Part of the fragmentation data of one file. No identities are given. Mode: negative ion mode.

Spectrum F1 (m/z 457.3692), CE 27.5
strong (>30%): 457.3694
weak (<5%): 111.0452

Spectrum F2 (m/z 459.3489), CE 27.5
strong (>30%): 459.3489
weak (<5%): 57.0343 69.9113 69.9149 83.0501 87.0452 111.0816 252.1101 271.8596 280.0367 285.9943 287.8067 320.2158 443.3495 457.3665

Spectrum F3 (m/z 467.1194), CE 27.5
strong (>30%): 123.0453 125.0246 153.0558 169.0143 313.0563 467.1232
medium (5-30%): 59.0137 71.0138 85.0296 101.0244 107.0139 108.0219 109.0296 113.0247 123.0090 139.0038 140.0115 151.0037 152.0114 153.0200 160.0404 161.0438 168.0070 300.9985 315.0733 423.0930
weak (<5%): 111.0090 314.0605

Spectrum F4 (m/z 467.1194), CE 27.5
strong (>30%): 123.0453 125.0246 153.0558 169.0143 313.0563 467.1232
medium (5-30%): 59.0137 71.0138 85.0296 101.0244 107.0139 108.0219 109.0296 113.0247 123.0090 139.0038 140.0115 151.0037 152.0114 153.0200 160.0404 161.0438 168.0070 300.9985 315.0733 423.0930
weak (<5%): 111.0090 314.0605

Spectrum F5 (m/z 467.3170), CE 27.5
strong (>30%): 467.3167
weak (<5%): 69.1263 152.9959 439.3193

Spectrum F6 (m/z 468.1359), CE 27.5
strong (>30%): 61.9883
weak (<5%): 125.0245 169.0146 275.0207 300.9998

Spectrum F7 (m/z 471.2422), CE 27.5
strong (>30%): 115.9209
weak (<5%): 99.9260 116.9210 116.9283

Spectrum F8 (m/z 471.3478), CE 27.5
strong (>30%): 471.3481
weak (<5%): 69.1510 407.3323 423.3278

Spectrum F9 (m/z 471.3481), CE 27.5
strong (>30%): 471.3481

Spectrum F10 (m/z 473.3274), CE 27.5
strong (>30%): 429.3373 473.3292
medium (5-30%): 413.3042 430.3432
weak (<5%): 57.0343 59.0137 67.8918 69.0957 69.0999 71.0502 83.0503 97.0659 329.2475 341.2487 343.2629 355.2645 383.2596 395.2950 409.3398 411.2800 411.3261 414.3083 427.3604 439.3268 455.3104

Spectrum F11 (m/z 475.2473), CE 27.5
strong (>30%): 71.0138 73.0297 181.0874 194.8429 225.0772 239.0926 387.9274 457.3329
medium (5-30%): 59.0138 79.8689 149.8943 211.2008

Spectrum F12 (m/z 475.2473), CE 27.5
strong (>30%): 71.0138 73.0297 181.0874 194.8429 225.0772 239.0926 387.9274 457.3329
medium (5-30%): 59.0138 79.8689 149.8943 211.2008

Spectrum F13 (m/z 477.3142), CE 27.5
strong (>30%): 71.0982 77.9822 137.8668

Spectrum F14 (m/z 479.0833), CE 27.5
strong (>30%): 125.0246 271.0249 287.0201 316.0224 317.0299 479.0807
medium (5-30%): 110.0011 111.0088 123.0090 123.0455 139.0039 151.0036 165.0555 165.9908 166.9988 169.0143 178.9991 199.0398 242.0225 243.0301 259.0238 270.0168 285.0406 287.0921 303.0506 313.0567 317.1024 332.0175

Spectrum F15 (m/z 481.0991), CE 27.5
strong (>30%): 123.0090 124.0168 125.0246 139.0403 149.9960 168.0067 319.1190 481.0927
medium (5-30%): 71.0138 93.0346 108.0219 121.0297 123.0453 137.0248 138.0324 139.0037 151.0046 152.0117 153.0195 154.0271 164.0482 167.0350 169.0144 183.0300 311.0775 331.0676 341.0881
weak (<5%): 95.0140

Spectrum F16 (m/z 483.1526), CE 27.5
strong (>30%): 78.9591 96.9601 96.9696
medium (5-30%): 125.0246 139.0037 154.0280 168.0066 169.0143
weak (<5%): 59.0136 71.0138 74.9909 79.9573 108.0216 111.0088 119.0502 123.0089 136.9902 139.0399 140.0117 152.0116 153.0189 313.0565 423.1323

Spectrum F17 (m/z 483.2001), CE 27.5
strong (>30%): 181.0509 203.0329 247.0589 483.2015
medium (5-30%): 111.0452 163.0401 165.0558 181.0867 214.0486 229.0478 235.1339
weak (<5%): 95.0139 111.0090 113.0976 153.0192 179.0710 182.0542 203.0677 204.0366 207.0665 225.0775 237.0745 265.0689 281.0642 437.3057 465.1921

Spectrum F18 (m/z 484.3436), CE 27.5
strong (>30%): 63.9294 129.8370 211.9429 373.3672

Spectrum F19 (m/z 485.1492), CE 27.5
strong (>30%): 79.9574 181.0508 196.0742 211.0977 485.1492
medium (5-30%): 137.0247
weak (<5%): 109.0296 179.0716 182.0544 197.0779 212.1018 259.0287

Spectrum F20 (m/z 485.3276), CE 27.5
strong (>30%): 485.3275
weak (<5%): 70.9292 407.2989

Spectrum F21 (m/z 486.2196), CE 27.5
strong (>30%): 61.9883

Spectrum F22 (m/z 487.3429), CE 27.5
strong (>30%): 487.3435
weak (<5%): 69.1758 409.3112 457.3344

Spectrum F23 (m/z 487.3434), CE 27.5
strong (>30%): 469.3330 487.3474
medium (5-30%): 423.3263 470.3374
weak (<5%): 71.0501 73.0294 97.0660 399.3276 407.2949 424.3304 425.2994 425.3484 443.3540

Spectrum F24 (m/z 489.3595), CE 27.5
strong (>30%): 489.3600
weak (<5%): 59.0140 85.0297 95.0508 111.0453 123.0824 165.0927 181.0874 183.0671 184.0707 197.0823 209.0828 210.0857 225.0783 226.0815 235.1354 237.1499 268.0751 423.3277 425.3406 441.3370 471.1940 471.3297 487.3416

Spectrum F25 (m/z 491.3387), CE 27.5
strong (>30%): 491.3394
weak (<5%): 57.0345 59.0138 73.0294 171.7925 284.7739 309.1844 312.9974 315.2720 341.2509 366.9056 433.2967 447.3133 473.1989

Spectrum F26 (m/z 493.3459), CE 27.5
strong (>30%): 69.1080 69.1120 98.2184
medium (5-30%): 53.5813 70.4972 99.3077 203.5620 244.1314 337.1209 357.2210

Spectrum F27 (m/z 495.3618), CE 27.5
strong (>30%): 66.0370 258.8755 259.0598 372.7571 392.7909 459.2264

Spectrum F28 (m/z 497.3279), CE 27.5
strong (>30%): 497.3273
weak (<5%): 50.0642 107.1407 184.1670 336.2701

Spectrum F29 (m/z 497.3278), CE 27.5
strong (>30%): 497.3271
weak (<5%): 60.0616 70.6233 241.1452

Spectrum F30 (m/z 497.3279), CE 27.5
strong (>30%): 497.3275
weak (<5%): 451.3228

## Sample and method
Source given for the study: Callistemon rigidus
MS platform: Q Exactive
Data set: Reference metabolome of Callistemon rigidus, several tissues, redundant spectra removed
